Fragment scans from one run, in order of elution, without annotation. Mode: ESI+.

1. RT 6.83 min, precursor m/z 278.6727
104.1063 / 577
112.9893 / 549
113.0603 / 302
113.1535 / 387
113.9955 / 345
120.0821 / 317
131.0865 / 345
135.9248 / 331
139.0331 / 373
143.9764 / 380
145.0051 / 295
149.0214 / 492
152.0363 / 380
162.9422 / 317
168.0319 / 908
172.9513 / 520
184.0733 / 999
192.9579 / 485
193.9698 / 324
210.9683 / 394
212.9733 / 310
225.1235 / 310
254.9929 / 514
261.1491 / 338
270.0428 / 310
270.1645 / 302
272.0461 / 310
276.2322 / 359

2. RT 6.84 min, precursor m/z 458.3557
102.0519 / 165
104.1151 / 169
109.0294 / 134
119.0483 / 153
150.0306 / 150
167.0504 / 150
174.0741 / 153
176.9871 / 146
230.1392 / 967
231.1418 / 229
235.9851 / 165
261.1652 / 153
270.1638 / 159
286.2021 / 865
287.2049 / 255
288.2024 / 267
290.1824 / 181
296.9720 / 143
325.8703 / 185
342.1429 / 153
342.2630 / 999
343.2639 / 315
343.6576 / 140
350.1485 / 146
354.1485 / 140
355.0255 / 156
367.9706 / 165
389.2567 / 169

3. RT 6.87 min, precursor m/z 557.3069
89.0817 / 211
97.1010 / 143
104.1140 / 269
111.0504 / 156
120.0798 / 201
123.1138 / 214
124.1214 / 165
148.0648 / 156
168.0803 / 435
170.0814 / 175
173.0140 / 140
221.2222 / 162
222.9934 / 162
239.2370 / 600
253.1606 / 140
279.1716 / 182
296.0259 / 169
313.2748 / 999
314.2706 / 208
372.1897 / 152
396.6818 / 162
402.2508 / 204
407.1074 / 149
419.6759 / 178
424.5132 / 169
432.7502 / 162
445.2676 / 230
507.2117 / 191

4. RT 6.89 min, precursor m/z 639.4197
104.1078 / 596
159.8875 / 645
178.9172 / 580
216.1494 / 580
227.9853 / 596
280.1967 / 580
283.2233 / 628
283.2635 / 742
287.9826 / 709
294.1693 / 548
365.1163 / 677
367.2110 / 661
371.1652 / 709
398.9722 / 742
451.2100 / 628
455.2055 / 677
461.7727 / 806
510.8983 / 645
513.5605 / 596
513.7545 / 919
520.6798 / 677
527.2310 / 612
535.7747 / 564
551.1973 / 999
554.2302 / 693
568.8260 / 580
615.3727 / 564
628.0569 / 580

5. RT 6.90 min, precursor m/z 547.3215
115.9374 / 243
177.1206 / 243
184.0751 / 331
184.0948 / 228
208.0010 / 575
215.0360 / 290
264.1293 / 217
281.1537 / 223
340.2860 / 217
342.3083 / 243
346.2191 / 259
365.3083 / 533
374.3546 / 254
390.2584 / 300
433.9102 / 228
461.2767 / 393
467.5215 / 233
469.1669 / 264
482.3604 / 295
483.3521 / 310
506.2528 / 233
507.2163 / 569
508.2216 / 217
510.0080 / 321
517.9857 / 269
523.2444 / 217
525.2277 / 999
526.2312 / 362

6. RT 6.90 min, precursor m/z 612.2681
104.1089 / 168
129.9835 / 195
133.0672 / 199
195.1329 / 181
217.9321 / 314
283.0022 / 195
308.2757 / 164
330.0041 / 168
338.3027 / 199
339.2918 / 181
353.3322 / 203
356.2827 / 199
371.2246 / 230
397.2607 / 181
455.5113 / 181
475.6731 / 265
482.3508 / 177
493.7651 / 195
507.2184 / 999
508.2204 / 429
508.2296 / 460
508.4630 / 168
509.2514 / 172
520.1985 / 186
525.2274 / 902
526.2288 / 354
537.8405 / 195
568.3230 / 186

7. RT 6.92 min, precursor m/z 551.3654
104.1103 / 999
123.1304 / 564
155.0101 / 679
184.0725 / 884
189.1682 / 576
203.1879 / 615
204.0427 / 628
208.9965 / 602
236.1437 / 538
258.2845 / 602
260.1109 / 589
268.9217 / 653
270.3139 / 551
293.1664 / 564
330.3763 / 538
335.2417 / 538
338.3024 / 576
341.2373 / 525
341.2987 / 896
342.3007 / 691
365.3000 / 640
398.8566 / 525
429.2747 / 640
460.1144 / 525
494.3088 / 589
525.2445 / 896
530.3565 / 640
548.3580 / 948

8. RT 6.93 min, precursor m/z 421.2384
89.9913 / 256
112.0740 / 269
135.1160 / 243
143.0725 / 243
146.9828 / 468
151.1196 / 250
155.0076 / 295
155.0671 / 307
163.1401 / 282
171.0694 / 269
179.1381 / 282
191.1387 / 250
207.1476 / 307
221.0549 / 256
234.1142 / 269
237.0867 / 295
247.0698 / 275
249.1263 / 359
292.8870 / 282
299.0812 / 455
321.1450 / 909
330.9735 / 301
350.8485 / 288
351.1804 / 250
418.3388 / 263
419.1697 / 295
419.2676 / 999
419.2989 / 493

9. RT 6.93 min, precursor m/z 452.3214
98.9868 / 313
101.0970 / 299
110.9769 / 299
124.0730 / 265
154.9482 / 292
159.1257 / 272
185.1124 / 313
201.1588 / 258
210.8738 / 367
216.1229 / 272
221.1182 / 251
231.0486 / 265
240.0933 / 251
252.2650 / 292
256.1682 / 279
280.2632 / 272
280.2979 / 999
282.3066 / 265
298.3112 / 347
301.1845 / 272
307.1653 / 299
371.2378 / 272
372.1625 / 326
378.2692 / 401
406.1599 / 279
413.2784 / 306
426.2262 / 313
450.3054 / 258

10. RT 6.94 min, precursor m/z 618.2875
122.1034 / 464
131.0749 / 454
141.0467 / 555
238.0039 / 404
260.1719 / 373
270.9786 / 596
279.1547 / 353
280.2632 / 434
284.0107 / 525
293.1614 / 353
308.2056 / 343
309.2057 / 504
325.2378 / 373
344.2994 / 434
345.1309 / 343
350.3156 / 363
363.1639 / 373
365.1360 / 535
365.2301 / 414
433.3296 / 676
508.1081 / 414
513.2504 / 999
517.0209 / 383
531.2450 / 999
532.2502 / 464
573.3012 / 343
576.2596 / 343
618.2867 / 444

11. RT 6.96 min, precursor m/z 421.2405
54.9820 / 192
109.1104 / 127
112.0446 / 134
121.1004 / 130
125.0237 / 144
127.0346 / 340
137.0990 / 130
154.9458 / 134
162.0413 / 148
179.1428 / 278
180.1465 / 151
214.9221 / 161
229.1949 / 182
275.1985 / 155
284.1652 / 148
289.1557 / 148
290.2533 / 151
294.1727 / 155
308.0905 / 196
311.2075 / 203
313.2050 / 148
321.1661 / 165
329.2041 / 168
331.2587 / 299
332.2602 / 134
362.2278 / 130
368.2567 / 144
419.2773 / 999

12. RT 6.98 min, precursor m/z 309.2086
95.0816 / 348
105.0634 / 321
107.0503 / 779
118.9264 / 385
120.9164 / 293
136.9318 / 999
145.0767 / 293
149.0592 / 385
153.0857 / 422
154.9431 / 266
183.0590 / 385
188.9245 / 302
192.9148 / 321
192.9586 / 385
199.9298 / 477
210.1345 / 321
210.9675 / 394
219.0851 / 293
224.9658 / 403
235.1465 / 467
237.1143 / 403
241.1181 / 330
246.1195 / 266
255.0543 / 339
288.9693 / 403
290.0394 / 302
291.0232 / 302
306.0951 / 422

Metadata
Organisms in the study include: Acropora, Porites
MS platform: maXis
Method: maXis qTOF positive mode
Extract: 70% methanol
Setting: Flint island
Transect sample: A
Material: coral or algae tissue disc
Data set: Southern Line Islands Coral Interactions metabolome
